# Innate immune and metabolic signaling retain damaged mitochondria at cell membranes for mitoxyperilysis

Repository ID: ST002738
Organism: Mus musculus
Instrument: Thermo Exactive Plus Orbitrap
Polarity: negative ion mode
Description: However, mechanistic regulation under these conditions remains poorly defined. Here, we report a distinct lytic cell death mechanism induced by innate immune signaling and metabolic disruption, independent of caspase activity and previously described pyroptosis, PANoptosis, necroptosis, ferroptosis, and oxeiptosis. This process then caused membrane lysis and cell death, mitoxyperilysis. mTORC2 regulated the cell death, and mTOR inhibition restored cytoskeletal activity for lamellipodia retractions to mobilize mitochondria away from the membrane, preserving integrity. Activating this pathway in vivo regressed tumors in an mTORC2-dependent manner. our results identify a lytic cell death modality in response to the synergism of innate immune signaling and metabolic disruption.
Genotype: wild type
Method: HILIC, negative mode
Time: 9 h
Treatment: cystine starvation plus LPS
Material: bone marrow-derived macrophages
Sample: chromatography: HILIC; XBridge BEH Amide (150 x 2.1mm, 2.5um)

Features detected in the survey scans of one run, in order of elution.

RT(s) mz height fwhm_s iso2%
1243 259.130 2.9e4 85 -
1243 270.121 2.8e4 27 -
1245 800.262 7.1e4 12 -
1245 484.167 6.9e4 15 -
1245 398.104 5.1e4 84 -
1245 403.633 4.7e4 12 -
1245 722.744 4.6e4 12 -
1245 245.086 3.5e4 67 -
1248 647.722 6.9e5 10 -
1248 567.702 6.2e5 10 -
1248 202.120 3.1e5 17 -
1248 808.276 1.9e5 17 -
1248 665.710 7.3e4 10 -
1248 867.807 6.1e4 10 -
1248 748.255 3.6e4 20 -
1248 230.022 3.0e4 104 -
1248 373.622 3.0e4 10 -
1250 539.688 1.7e5 12 -
1250 598.283 1.0e5 17 -
1250 568.692 5.5e4 12 -
1250 883.813 3.9e4 20 -
1250 669.261 2.8e4 10 -
1253 164.836 7.0e5 45 -
1253 298.138 1.8e5 15 -
1253 274.094 8.8e4 15 -
1253 221.800 7.4e4 57 -
1253 222.968 6.7e4 114 -
1253 810.961 6.5e4 10 -
1253 223.798 6.1e4 62 -
1253 820.951 5.6e4 12 -
1253 166.833 5.1e4 50 -
1253 245.958 4.3e4 104 -
1253 172.146 3.1e4 15 -
1253 314.112 2.8e4 10 -
1255 560.695 5.9e5 10 -
1255 270.003 4.7e5 139 -
1255 888.830 2.1e5 10 -
1255 271.998 1.6e5 141 -
1255 688.731 1.3e5 12 -
1255 138.860 1.2e5 84 -
1255 781.782 1.1e5 10 -
1255 638.206 1.1e5 10 -
1255 869.774 9.5e4 7 -
1255 640.750 8.2e4 10 -
1255 252.112 7.3e4 12 -
1255 794.896 7.2e4 15 -
1255 217.132 5.0e4 17 -
1255 816.279 4.1e4 20 -
1255 225.796 3.5e4 72 -
1255 824.293 3.1e4 15 -
1255 823.624 3.1e4 15 -
1258 127.897 2.8e5 204 -
1260 259.141 7.3e5 15 -
1260 344.194 8.4e4 12 -
1260 590.723 5.0e4 10 -
1260 623.348 3.2e4 10 -
1263 560.713 4.3e5 15 -
1263 438.173 2.0e5 12 -
1263 556.195 7.0e4 12 -
1263 584.154 5.4e4 12 -
1263 790.268 4.2e4 25 -
1263 505.172 3.2e4 15 -
1265 807.283 6.4e4 20 -
1265 711.236 5.9e4 10 -
1265 761.761 5.3e4 17 -
1265 807.617 4.6e4 12 -
1268 133.014 2.8e5 85 -
1268 85.029 2.3e5 120 -
1268 579.708 8.2e4 10 -
1268 896.809 7.9e4 10 -
1268 483.675 7.5e4 10 -
1268 840.629 6.9e4 10 -
1268 786.779 5.1e4 15 -
1268 242.151 3.3e4 30 -
1268 481.246 2.7e4 75 -
1270 575.700 4.1e5 10 -
1270 790.066 9.6e4 10 -
1270 657.249 8.8e4 10 -
1270 790.233 8.4e4 10 -
1270 882.812 7.1e4 10 -
1270 812.776 5.1e4 12 -
1270 176.936 3.5e4 171 -
1270 469.143 3.3e4 12 -
1270 136.967 2.7e4 10 -
1273 671.264 1.7e5 10 -
1273 863.301 4.1e4 12 -
1273 662.253 2.9e4 10 -
1275 465.670 2.7e5 10 -
1275 111.009 5.1e4 146 -
1278 568.692 3.5e5 12 -
1278 129.019 2.4e5 112 -
1278 728.749 1.6e5 10 -
1278 648.748 7.1e4 12 -
1278 649.719 6.5e4 10 -
1278 633.743 6.4e4 10 -
1278 801.617 5.2e4 10 -
1278 410.178 2.9e4 10 -
1280 160.062 2.2e5 12 -
1280 554.695 2.1e5 10 -
1280 868.298 2.0e5 12 10
1280 426.022 1.4e5 205 -
1280 636.225 1.2e5 10 -
1280 648.730 1.2e5 10 -
1280 635.681 1.1e5 10 -
1280 463.654 9.8e4 15 -
1280 100.040 9.4e4 12 -
1280 585.155 4.5e4 15 -
1280 413.130 3.9e4 15 -
1280 749.239 3.7e4 12 -
1283 620.717 2.0e5 10 -
1283 493.664 3.1e4 10 -
1285 584.267 1.5e5 12 -
1285 600.226 1.4e5 12 -
1285 750.290 4.2e4 12 -
1285 88.988 2.9e4 100 -
1288 174.947 2.3e5 244 -
1288 796.945 7.9e4 20 -
1288 806.755 3.3e4 10 -
1290 826.624 5.9e4 17 -
1293 488.672 3.8e5 10 -
1293 191.020 2.8e5 92 -
1293 716.708 1.3e5 10 -
1293 475.653 1.1e5 13 -
1295 641.740 8.4e5 10 -
1295 484.659 2.0e5 13 -
1295 230.126 1.9e5 20 -
1295 454.648 1.2e5 13 -
1295 514.669 9.3e4 13 -
1295 535.182 9.0e4 13 -
1295 508.179 7.9e4 20 -
1295 565.194 6.7e4 13 -
1295 560.184 6.0e4 10 -
1295 671.750 4.9e4 10 -
1295 505.664 3.9e4 10 -
1298 867.807 3.0e5 10 -
1298 649.719 1.7e5 10 -
1300 284.122 7.6e4 17 -
1300 586.199 6.4e4 10 -
1300 282.157 3.9e4 25 -
1303 635.722 2.4e5 10 -
1303 534.690 1.4e5 10 -
1303 535.192 4.2e4 10 -
1303 260.078 4.1e4 17 -
1305 380.167 1.7e5 12 -
1305 737.262 3.4e4 15 -
1308 613.259 9.6e4 15 -
1308 730.746 3.1e4 17 -
1310 464.146 7.5e5 10 -
1310 544.679 5.2e5 10 -
1310 160.062 3.1e5 10 -
1310 521.168 3.0e5 10 -
1310 722.767 1.9e5 7 -
1310 531.140 1.8e5 10 -
1310 514.669 1.4e5 15 -
1310 434.135 1.3e5 10 -
1310 416.184 1.2e5 10 -
1310 100.040 7.7e4 12 -
1310 323.098 6.6e4 12 -
1310 154.051 6.0e4 10 -
1310 116.929 5.9e4 197 -
1310 184.062 5.5e4 7 -
1310 179.056 3.9e4 10 -
1310 563.660 3.7e4 17 -
1313 539.688 4.0e5 7 -
1313 455.140 1.1e5 7 -
1313 535.674 6.6e4 10 -
1313 316.162 3.0e4 10 -
1313 557.689 2.9e4 10 -
1315 716.749 1.1e5 10 -
1318 125.900 8.6e5 18 -
1318 542.219 3.8e5 8 -
1320 134.047 8.6e5 55 -
1320 296.082 1.7e5 52 -
1320 459.700 1.4e5 10 -
1320 184.886 7.3e4 67 -
1320 201.136 5.2e4 35 -
1320 220.853 4.7e4 52 -
1320 222.850 3.5e4 42 -
1320 334.056 3.3e4 40 -
1320 306.960 2.9e4 199 -
1323 545.172 8.6e5 10 -
1323 584.207 7.5e5 8 -
1323 356.103 2.1e5 52 -
1323 394.183 1.8e5 10 -
1323 242.151 9.4e4 13 -
1323 595.696 8.5e4 10 -
1323 536.166 8.3e4 10 -
1323 515.161 7.8e4 10 -
1323 186.884 4.0e4 70 -
1325 258.182 2.3e5 13 -
1328 766.777 1.3e5 8 -
1328 627.791 6.0e4 10 -
1333 626.200 1.7e5 10 -
1333 503.164 1.0e5 10 -
1333 592.668 8.4e4 8 -
1333 467.188 5.8e4 10 -
1333 527.209 5.6e4 10 -
1335 556.236 1.5e5 7 -
1335 707.227 1.0e5 7 -
1338 136.863 7.9e5 42 -
1338 380.167 3.1e4 10 -
1340 159.114 7.3e5 12 -
1340 579.163 3.4e5 10 -
1340 99.006 1.6e5 119 -
1340 241.117 3.3e4 10 -
1343 357.107 2.9e4 52 -
1345 265.057 9.4e4 20 -
1345 187.120 6.0e4 22 -
1348 203.057 3.2e5 20 -
1348 319.060 1.5e5 25 101
1348 313.185 1.3e5 15 -
1348 270.970 1.2e5 22 -
1348 332.059 1.1e5 25 -
1348 293.063 6.7e4 25 -
1348 308.099 5.2e4 25 -
1348 323.055 5.2e4 22 -
1348 318.063 4.0e4 20 -
1350 255.107 4.8e5 25 -
1350 231.063 2.2e5 22 -
1350 209.081 1.5e5 22 -
1350 146.095 1.4e5 17 -
1350 341.192 1.2e5 15 -
1350 205.054 9.8e4 20 -
1350 185.091 8.7e4 20 -
1350 272.967 7.4e4 20 -
1350 233.060 7.3e4 22 -
1350 132.057 6.6e4 54 -
1350 309.104 4.3e4 17 -
1350 261.039 3.4e4 20 -
1350 337.110 3.3e4 25 -
1350 241.086 3.0e4 15 -
1350 383.193 3.0e4 20 -
1352 156.078 3.3e5 22 -
1352 174.101 1.1e5 25 -
1352 271.081 5.9e4 20 -
1352 211.078 4.3e4 22 -
1352 369.198 3.5e4 17 -
1352 213.086 3.2e4 25 -
1352 295.015 3.1e4 25 -
1355 136.863 7.2e5 45 -
1355 212.835 5.7e4 59 -
1357 307.151 1.6e5 20 -
1357 289.045 7.5e4 27 -
1357 214.833 4.6e4 64 -
1357 175.109 3.5e4 25 -
1357 291.040 3.0e4 22 -
1360 535.646 3.5e5 7 -
1360 287.044 6.0e4 30 -
1360 161.093 3.0e4 27 -
1362 150.067 3.5e4 22 -
1365 168.043 3.0e4 10 -
1370 221.800 2.8e5 72 -
1370 405.149 1.5e5 15 -
1370 421.123 8.9e4 17 -
1370 359.122 7.9e4 12 -
1370 381.104 7.0e4 15 -
1370 443.105 3.9e4 12 -
1370 377.065 3.1e4 15 -
1370 464.165 3.1e4 12 -
1372 345.128 3.7e4 12 -
1372 116.934 3.5e4 57 -
1372 162.067 3.2e4 59 -
1372 133.041 2.9e4 64 -
1372 205.073 2.7e4 47 -
1375 123.056 4.4e4 57 -
1375 567.202 3.9e4 10 -
1375 149.047 3.1e4 55 -
1377 225.796 1.5e5 74 -
1377 178.062 3.5e4 37 -
1377 160.052 2.8e4 62 -
1377 122.025 2.6e4 112 -
1380 223.798 3.6e5 52 -
1380 114.936 6.2e4 74 -
1380 175.062 3.6e4 57 -
1380 227.794 3.4e4 79 -
1380 146.036 3.1e4 50 -
1382 121.041 1.1e5 50 -
1382 130.041 7.3e4 59 -
1382 94.030 3.9e4 72 -
1382 163.062 3.6e4 64 -
1382 135.020 2.9e4 62 -
1382 193.073 2.8e4 32 -
1385 106.041 7.4e5 59 -
1385 109.041 7.3e5 50 -
1385 107.025 3.2e5 45 -
1385 134.036 1.5e5 57 -
1385 148.052 1.3e5 52 -
1385 127.051 7.9e4 50 -
1385 140.047 7.7e4 55 -
1385 119.025 6.3e4 45 -
1385 150.031 5.1e4 55 -
1385 166.062 5.1e4 57 -
1385 150.067 5.0e4 30 -
1385 101.036 4.7e4 57 -
1385 98.036 4.5e4 47 -
1385 126.031 4.4e4 52 -
1385 105.046 4.1e4 59 -
1385 138.067 3.6e4 59 -
1387 95.025 3.4e5 55 -
1387 97.041 3.4e5 47 -
1387 92.025 3.4e5 50 -
1387 91.030 3.3e5 42 -
1387 82.030 2.9e5 50 -
1387 125.036 2.4e5 52 -
1387 122.036 2.3e5 45 -
1387 152.047 9.8e4 52 -
1387 139.051 7.3e4 65 -
1387 124.052 7.2e4 55 -
1387 138.031 6.5e4 47 -
1387 115.051 5.0e4 62 -
1387 118.041 4.9e4 47 -
1387 87.020 4.3e4 67 -
1387 169.062 4.3e4 57 -
1387 93.009 3.5e4 62 -
1387 66.009 3.4e4 25 -
1387 151.051 3.2e4 69 -
1387 67.030 2.9e4 42 -
1390 65.014 2.8e5 42 -
1390 136.052 1.8e5 50 -
1390 65.998 1.8e5 60 -
1390 108.020 1.2e5 62 -
1390 110.036 8.6e4 50 -
1390 164.047 6.0e4 55 -
1390 110.025 5.8e4 60 -
1390 120.057 4.8e4 57 -
1390 126.020 3.5e4 70 -
1390 176.046 2.7e4 30 -
1392 125.900 4.1e5 32 -
1392 112.040 5.5e4 89 -
1392 107.044 2.9e4 62 -
1392 180.041 2.9e4 42 -
1392 104.025 2.8e4 62 -
1397 120.020 3.6e4 65 -
1400 136.863 4.2e5 32 -
1400 111.020 2.9e5 65 -
1400 99.020 2.1e5 62 -
1400 141.030 7.7e4 67 -
1400 69.017 4.3e4 65 -
1400 131.046 2.6e4 65 -
1405 174.992 5.1e4 127 -
1405 153.031 4.9e4 65 -
1405 117.031 2.9e4 55 -
1407 86.025 4.3e5 72 -
1407 113.036 3.0e5 62 -
1407 137.036 1.2e5 62 -
1407 316.979 8.8e4 176 -
1407 155.046 6.2e4 60 -
1407 115.015 4.0e4 62 -
1407 143.046 3.4e4 62 -
1407 100.040 3.1e4 52 -
1409 84.009 3.0e5 72 -
1409 102.020 1.6e5 80 -
1409 123.020 7.0e4 67 -
1409 129.031 6.4e4 62 -
1409 127.015 3.6e4 60 -
1409 186.865 3.4e4 132 -
1409 313.981 3.4e4 127 -
1409 97.004 3.4e4 62 -
1409 318.974 3.4e4 169 -
1409 139.015 3.0e4 60 -
1409 83.001 3.0e4 70 -
1409 171.041 2.7e4 60 -
1412 212.910 7.2e4 114 -
1412 144.030 3.3e4 60 -
1414 159.845 3.1e4 152 -
1417 195.811 1.2e5 167 -
1417 69.009 8.7e4 67 -
1417 209.913 3.0e4 90 -
1419 210.910 1.3e5 161 -
1424 100.004 1.7e5 87 -
1424 212.928 4.4e4 182 -
1424 214.924 3.3e4 187 -
1427 207.934 7.7e4 211 -
1427 99.028 7.6e4 266 -
1429 235.974 1.7e5 401 -
1429 130.015 4.2e4 95 -
1429 118.015 3.5e4 52 -
1429 214.906 3.3e4 102 -
1432 112.004 6.9e4 104 -
1439 197.808 1.8e5 164 -
1447 238.969 2.5e5 456 -
1447 199.805 7.8e4 167 -
1447 237.971 6.2e4 386 -
1447 204.955 5.2e4 212 -
1449 212.927 5.0e4 236 -
1449 179.842 3.4e4 162 -
1452 210.931 1.9e5 326 -
1462 267.945 9.4e4 296 -
1464 134.866 1.2e5 172 -
1464 350.945 4.3e4 266 -
1464 209.931 3.3e4 202 -
1467 190.965 4.9e4 301 -
1467 175.962 4.4e4 371 -
1469 190.986 4.8e4 391 -
1469 127.874 3.7e4 129 -
1472 237.974 9.9e4 448 -
1472 240.968 5.6e4 408 -
1474 250.981 3.2e4 75 -
1477 177.845 3.8e4 169 -
1482 89.024 5.7e5 1235 -
